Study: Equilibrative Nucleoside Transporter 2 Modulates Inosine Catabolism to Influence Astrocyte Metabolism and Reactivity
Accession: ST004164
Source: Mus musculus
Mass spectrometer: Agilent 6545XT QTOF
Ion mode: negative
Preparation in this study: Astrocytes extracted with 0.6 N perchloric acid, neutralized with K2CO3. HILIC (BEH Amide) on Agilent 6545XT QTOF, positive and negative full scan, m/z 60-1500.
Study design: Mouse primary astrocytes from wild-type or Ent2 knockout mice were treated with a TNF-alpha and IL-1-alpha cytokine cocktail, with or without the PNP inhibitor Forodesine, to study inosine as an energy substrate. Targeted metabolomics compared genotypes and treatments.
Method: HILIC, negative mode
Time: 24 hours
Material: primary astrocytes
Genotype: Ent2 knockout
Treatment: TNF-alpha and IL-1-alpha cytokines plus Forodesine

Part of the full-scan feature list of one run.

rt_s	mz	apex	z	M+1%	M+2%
112	198.0	4.6e3	-	-	-
112	92.9	2.4e3	-	-	-
112	94.9	1.2e3	-	-	-
112	146.0	7.4e2	-	-	-
112	166.0	7.1e2	-	-	-
112	136.9	4.2e2	-	-	-
112	103.0	3.9e2	-	-	-
113	258.9	3.2e3	-	-	-
113	200.0	2.0e3	-	-	-
113	257.9	8.3e2	-	-	-
113	88.0	5.8e2	-	-	-
113	95.0	4.1e2	-	-	-
113	199.0	6.6e2	-	-	-
113	181.0	5.6e2	-	-	-
113	234.0	4.9e2	-	-	-
114	199.0	1.7e3	-	-	-
114	97.0	1.6e3	-	-	-
125	199.0	9.9e2	-	-	-
127	258.9	3.8e3	1	17	-
127	257.9	8.2e2	-	-	-
127	649.4	4.9e2	-	-	-
127	130.9	3.8e2	-	-	-
128	134.9	8.0e2	-	-	-
128	232.9	5.6e2	-	-	-
128	83.0	1.5e4	-	-	-
128	146.0	1.7e3	-	-	-
128	94.9	1.2e3	-	-	-
128	67.0	8.2e2	-	-	-
129	92.9	1.9e3	-	-	-
129	157.0	1.6e3	-	-	-
129	98.9	2.3e5	1	0	25
129	85.0	4.6e3	-	-	-
130	175.1	7.3e2	-	-	-
130	118.0	7.2e2	-	-	-
130	673.4	5.5e2	-	-	-
131	267.1	3.2e3	1	11	-
131	219.0	6.4e2	-	-	-
132	164.1	7.0e2	-	-	-
132	134.9	6.9e2	-	-	-
133	135.0	4.0e2	-	-	-
133	257.9	4.3e2	-	-	-
136	89.0	1.0e3	-	-	-
138	355.1	8.7e2	-	-	-
141	216.1	2.2e3	-	-	-
141	117.0	3.8e2	-	-	-
141	260.1	4.1e3	1	13	-
141	159.1	1.4e3	-	-	-
141	173.0	3.9e2	-	-	-
143	218.1	2.0e3	-	-	-
145	141.0	5.5e2	-	-	-
145	130.1	1.6e3	-	-	-
145	65.0	7.2e2	-	-	-
146	59.0	5.4e2	-	-	-
147	72.0	8.9e2	-	-	-
147	154.9	3.8e2	-	-	-
148	72.0	1.2e3	-	-	-
148	117.0	8.6e2	-	-	-
148	134.1	6.7e2	-	-	-
148	236.0	4.6e2	-	-	-
149	214.0	4.8e4	1	6	23
149	197.0	1.5e3	-	-	-
149	451.0	4.1e2	-	-	-
149	199.0	4.7e2	-	-	-
151	151.0	2.6e3	-	-	-
152	328.0	4.2e3	-	-	-
152	219.0	2.1e3	-	-	-
152	148.0	1.4e3	-	-	-
152	134.1	3.8e2	-	-	-
153	334.1	1.2e3	-	-	-
153	212.0	1.4e3	-	-	-
154	237.1	3.9e3	-	-	-
154	128.0	9.4e3	1	7	-
154	146.0	6.4e2	-	-	-
154	74.0	3.8e2	-	-	-
155	121.0	3.1e3	-	-	-
157	77.0	2.1e3	-	-	-
157	199.0	5.3e2	-	-	-
157	77.0	1.2e3	-	-	-
158	141.0	4.1e2	-	-	-
160	165.0	8.5e2	-	-	-
161	190.0	5.3e2	-	-	-
162	146.0	1.4e3	-	-	-
163	249.0	1.7e3	-	-	-
170	249.0	1.6e3	-	-	-
171	124.0	4.8e4	-	-	-
171	352.1	3.5e3	-	-	-
172	141.0	4.4e2	-	-	-
172	206.0	4.3e2	-	-	-
175	180.1	6.3e2	-	-	-
176	116.1	8.1e2	-	-	-
177	271.0	2.1e3	-	-	-
180	237.1	1.2e3	-	-	-
182	128.0	4.9e3	-	-	-
183	124.0	1.2e5	1	2	3
183	80.0	5.0e4	1	1	3
183	249.0	3.3e3	-	-	-
183	499.0	4.0e2	-	-	-
186	201.0	9.9e2	-	-	-
186	114.1	9.6e2	-	-	-
186	199.0	5.4e2	-	-	-
188	217.0	1.0e3	-	-	-
189	181.1	9.8e2	-	-	-
190	154.9	6.1e2	-	-	-
190	135.0	5.8e2	-	-	-
191	173.0	8.7e2	-	-	-
191	187.1	6.0e2	-	-	-
194	95.0	6.6e2	-	-	-
195	119.0	3.9e3	-	-	-
195	546.8	6.7e2	-	-	-
195	448.8	6.6e2	-	-	-
195	392.9	3.0e3	-	-	-
195	294.9	1.8e3	-	-	-
195	394.9	9.6e2	-	-	-
195	644.8	6.5e2	-	-	-
195	646.8	4.8e2	-	-	-
196	141.0	2.5e3	-	-	-
196	490.9	2.2e3	-	-	-
196	115.0	1.5e3	-	-	-
196	159.0	7.0e2	-	-	-
196	492.9	6.9e2	-	-	-
196	742.8	5.5e2	-	-	-
196	408.9	4.7e3	1	6	22
196	588.8	4.1e3	1	10	-
196	310.9	3.1e3	-	-	-
196	590.8	1.5e3	-	-	-
196	508.9	1.4e3	-	-	-
196	840.7	5.6e2	-	-	-
196	938.7	4.2e2	-	-	-
197	506.9	3.9e3	1	10	-
197	312.9	6.1e2	-	-	-
197	953.7	3.8e2	-	-	-
197	688.8	2.7e3	-	-	-
197	854.7	4.2e2	-	-	-
198	686.8	6.2e3	1	11	-
198	784.8	4.8e3	1	15	-
198	786.8	2.5e3	1	15	21
198	690.8	6.4e2	-	-	-
198	604.9	2.7e3	1	11	-
198	606.9	9.3e2	-	-	-
199	159.0	1.7e4	-	-	-
199	882.8	3.2e3	-	-	-
199	1177.7	4.1e2	-	-	-
200	1178.7	9.0e2	-	-	-
200	1082.7	5.6e2	-	-	-
200	983.7	5.3e2	-	-	-
200	884.8	2.1e3	1	21	25
200	981.7	1.0e3	-	-	-
201	60.0	2.5e3	-	-	-
201	1078.7	1.7e3	-	-	-
201	984.7	8.0e2	-	-	-
201	982.7	3.0e3	-	-	-
201	883.8	7.9e2	-	-	-
202	648.9	1.7e4	-	-	-
202	980.7	3.6e3	-	-	-
203	1176.7	8.2e2	-	-	-
203	1079.7	5.8e2	-	-	-
203	1080.7	1.5e3	1	27	-
205	646.9	5.1e4	-	-	-
205	1276.7	5.4e2	-	-	-
205	990.8	4.2e2	-	-	-
206	1010.8	3.9e2	-	-	-
207	746.8	1.4e4	-	-	-
207	647.9	3.8e3	-	-	-
207	160.0	6.9e2	-	-	-
208	650.9	2.0e3	-	-	-
208	1136.8	1.1e3	-	-	-
208	944.8	1.1e3	-	-	-
208	143.0	4.2e2	-	-	-
208	1256.7	4.2e2	-	-	-
208	744.9	3.5e4	-	-	-
209	257.0	2.8e3	-	-	-
209	1206.7	3.8e2	1	98	-
210	842.8	1.8e4	1	11	-
210	745.9	3.1e3	-	-	-
210	157.0	4.1e5	-	-	-
210	352.9	1.1e5	-	-	-
210	548.9	4.9e4	-	-	-
210	1089.8	4.1e2	-	-	-
210	1333.7	3.9e2	-	-	-
211	452.9	2.0e4	1	7	7
211	846.8	1.7e3	-	-	-
211	59.0	1.7e5	-	-	-
211	1187.7	4.8e2	1	54	-
211	1274.7	4.6e2	-	-	-
211	1284.7	4.1e2	1	93	-
212	158.0	1.0e4	-	-	-
212	1236.7	9.9e2	-	-	-
212	1334.7	6.6e2	-	-	-
212	1040.8	2.3e3	1	27	-
212	748.8	1.8e3	-	-	-
212	355.9	8.8e2	-	-	-
213	255.0	2.6e4	-	-	-
213	844.8	9.1e3	1	12	-
213	549.9	3.3e3	-	-	-
213	552.9	1.2e3	-	-	-
213	1234.7	8.9e2	1	74	-
213	450.9	1.1e5	1	5	-
213	159.0	1.9e4	-	-	-
213	550.9	1.3e4	-	-	-
213	942.8	4.9e3	-	-	-
213	1138.8	1.3e3	1	36	27
213	1137.8	7.0e2	-	-	-
213	61.0	6.8e2	-	-	-
213	1088.8	4.7e2	-	-	-
214	1038.8	3.0e3	1	41	-
214	940.8	7.6e3	1	16	-
214	353.9	5.1e3	-	-	-
214	118.1	3.9e2	-	-	-
215	354.9	1.5e4	-	-	-
215	256.0	1.3e3	-	-	-
215	1237.7	5.1e2	-	-	-
215	1186.7	4.5e2	-	-	-
215	228.0	4.0e2	-	-	-
216	356.9	8.6e2	-	-	-
216	943.8	8.5e2	-	-	-
219	1062.7	4.6e2	-	-	-
220	88.0	1.2e3	-	-	-
220	768.8	5.9e2	-	-	-
220	925.8	5.3e2	-	-	-
220	130.1	3.8e2	-	-	-
221	437.9	4.5e2	-	-	-
221	1120.8	4.1e2	-	-	-
221	1022.8	1.1e3	1	47	-
221	1122.8	4.6e2	-	-	-
222	630.9	1.5e4	1	7	23
222	728.9	1.0e4	1	10	-
222	826.9	5.9e3	1	13	-
222	924.8	2.8e3	-	-	-
222	1024.8	9.0e2	-	-	-
222	866.8	7.9e2	-	-	-
222	670.8	7.2e2	-	-	-
222	964.8	7.0e2	-	-	-
222	434.9	3.7e4	1	5	13
222	337.0	3.3e4	1	5	9
222	532.9	1.6e4	1	9	22
222	908.9	1.9e3	-	-	-
222	1006.8	7.1e2	-	-	-
222	572.9	4.8e2	-	-	-
222	295.0	4.0e2	-	-	-
223	419.0	3.7e4	1	5	8
223	239.0	2.0e4	1	5	5
223	516.9	1.6e4	1	8	15
223	614.9	1.2e4	1	10	20
223	712.9	8.5e3	1	11	26
223	696.9	8.4e3	-	-	-
223	794.9	6.0e3	-	-	-
223	810.9	5.0e3	-	-	-
223	812.9	1.8e3	-	-	-
223	654.9	7.3e2	-	-	-
223	321.0	4.8e4	1	4	4
223	501.0	2.2e4	1	7	10
223	583.0	2.0e4	1	8	9
223	681.0	1.6e4	-	-	-
223	599.0	1.3e4	-	-	-
223	763.0	9.5e3	-	-	-
223	778.9	7.3e3	-	-	-
223	765.0	1.6e3	-	-	-
224	403.0	6.5e4	1	5	4
224	485.0	4.1e4	1	8	4
224	665.0	2.5e4	1	10	9
224	747.0	1.8e4	1	11	-
224	845.0	4.0e3	-	-	-
224	926.9	2.1e3	1	21	-
224	1008.9	1.4e3	-	-	-
224	950.9	9.1e2	-	-	-
224	868.8	7.5e2	-	-	-
224	97.0	6.5e2	-	-	-
224	1091.0	5.9e2	-	-	-
224	913.0	4.8e2	-	-	-
224	1032.9	4.6e2	-	-	-
224	141.0	8.7e5	1	3	-
224	223.0	9.5e4	1	3	1
224	567.0	4.0e4	1	8	5
224	829.0	7.2e3	1	15	12
224	911.0	3.5e3	-	-	-
224	993.0	2.0e3	1	31	19
224	1016.9	6.3e2	-	-	-
225	649.0	5.1e4	1	9	4
225	731.0	3.6e4	1	11	5
225	1001.0	9.8e2	-	-	-
225	1075.0	8.8e2	-	-	-
225	1026.0	4.3e2	-	-	-
225	305.0	2.1e5	1	4	1
225	813.0	1.4e4	1	14	7
225	977.0	3.7e3	1	23	8
225	1067.0	6.2e2	-	-	-
225	1223.0	6.0e2	-	-	-
226	387.0	2.8e5	1	6	1
226	469.0	1.4e5	1	7	1
226	551.0	9.6e4	1	8	-
226	633.0	8.5e4	1	9	2
226	715.0	5.7e4	1	11	2
226	797.0	1.8e4	1	12	3
226	895.0	5.9e3	1	18	-
226	879.0	5.5e3	1	19	-
226	961.0	2.7e3	1	23	-
226	345.0	2.7e3	-	-	-
226	1059.0	1.4e3	1	32	-
226	1043.0	1.0e3	-	-	-
226	903.0	1.0e3	-	-	-
226	985.0	9.5e2	1	31	-
226	1141.0	8.6e2	-	-	-
226	1010.0	5.8e2	-	-	-
226	1018.0	5.5e2	-	-	-
226	969.0	5.4e2	-	-	-
226	1083.0	5.4e2	-	-	-
226	1239.0	4.3e2	-	-	-
226	1149.0	3.9e2	-	-	-
226	143.0	3.1e3	-	-	-
226	739.0	1.7e3	-	-	-
226	821.0	1.3e3	-	-	-
226	919.0	1.3e3	1	26	-
226	1247.0	4.4e2	-	-	-
227	411.0	3.9e3	1	9	-
227	575.0	2.6e3	-	-	-
227	657.0	2.5e3	1	13	-
227	493.0	2.4e3	-	-	-
227	755.0	2.0e3	-	-	-
227	837.0	1.6e3	-	-	-
227	427.0	1.5e3	-	-	-
227	509.0	1.4e3	-	-	-
227	591.0	4.5e2	-	-	-
227	345.0	4.3e3	-	-	-
227	329.0	3.4e3	-	-	-
227	591.0	2.4e3	1	13	-
227	673.0	2.2e3	-	-	-
227	263.0	2.1e3	-	-	-
227	509.0	1.6e3	-	-	-
227	852.9	1.1e3	-	-	-
227	770.9	1.1e3	-	-	-
227	525.0	9.5e2	-	-	-
227	934.9	9.4e2	-	-	-
227	127.0	6.5e2	-	-	-
228	427.0	1.7e3	-	-	-
228	606.9	1.5e3	-	-	-
228	181.0	1.4e3	-	-	-
228	688.9	1.1e3	-	-	-
228	443.0	8.5e2	-	-	-
228	786.9	5.8e2	-	-	-
228	704.9	4.8e2	-	-	-
228	524.9	1.0e3	-	-	-
228	622.9	1.0e3	-	-	-
228	541.0	6.0e2	-	-	-
228	540.9	5.2e2	-	-	-
228	458.9	4.1e2	-	-	-
229	99.0	2.5e3	-	-	-
229	247.0	1.9e3	-	-	-
229	442.9	6.5e2	-	-	-
229	337.0	4.6e2	-	-	-
230	157.0	5.3e3	1	7	8
230	360.9	1.0e3	-	-	-
231	119.0	5.9e3	1	7	-
231	221.0	5.5e2	-	-	-
231	377.0	4.0e2	-	-	-
231	278.9	6.5e2	-	-	-
233	376.9	4.6e2	-	-	-
233	115.0	4.2e2	-	-	-
234	195.1	4.9e2	-	-	-
236	61.0	4.2e2	-	-	-
236	227.1	4.2e2	-	-	-
238	83.0	2.6e3	-	-	-
239	100.9	6.7e3	-	-	-
239	167.0	7.1e2	-	-	-
239	98.9	2.6e4	-	-	-
239	128.0	6.0e2	-	-	-
240	127.1	1.9e3	-	-	-
240	85.0	1.0e3	-	-	-
240	183.0	8.1e2	-	-	-
240	145.1	9.8e3	-	-	-
240	198.0	1.7e3	-	-	-
240	84.0	4.0e2	-	-	-
242	101.1	6.3e2	-	-	-
242	146.1	4.5e2	-	-	-
243	74.0	1.4e3	-	-	-
244	104.0	2.5e3	-	-	-
244	308.1	4.1e2	-	-	-
246	121.0	9.9e2	-	-	-
247	197.0	4.0e2	-	-	-
247	242.1	1.7e4	1	6	-
247	316.1	7.0e3	1	9	-
247	171.0	9.4e2	-	-	-
248	99.0	7.7e2	-	-	-
248	161.0	5.8e2	-	-	-
248	168.0	5.7e2	-	-	-
248	146.0	5.6e2	-	-	-
251	255.2	4.4e2	-	-	-
252	167.0	4.7e2	-	-	-
253	85.0	3.5e4	1	3	-
253	129.0	2.4e3	-	-	-
254	87.0	2.2e3	-	-	-
255	131.0	6.5e2	-	-	-
256	79.0	1.7e3	-	-	-
256	140.0	1.0e3	-	-	-
256	214.0	8.3e3	1	5	-
257	98.9	2.6e4	-	-	-
257	100.9	7.0e3	-	-	-
257	83.0	2.1e3	-	-	-
258	85.0	8.2e2	-	-	-
258	173.0	3.9e2	-	-	-
260	320.1	8.3e2	-	-	-
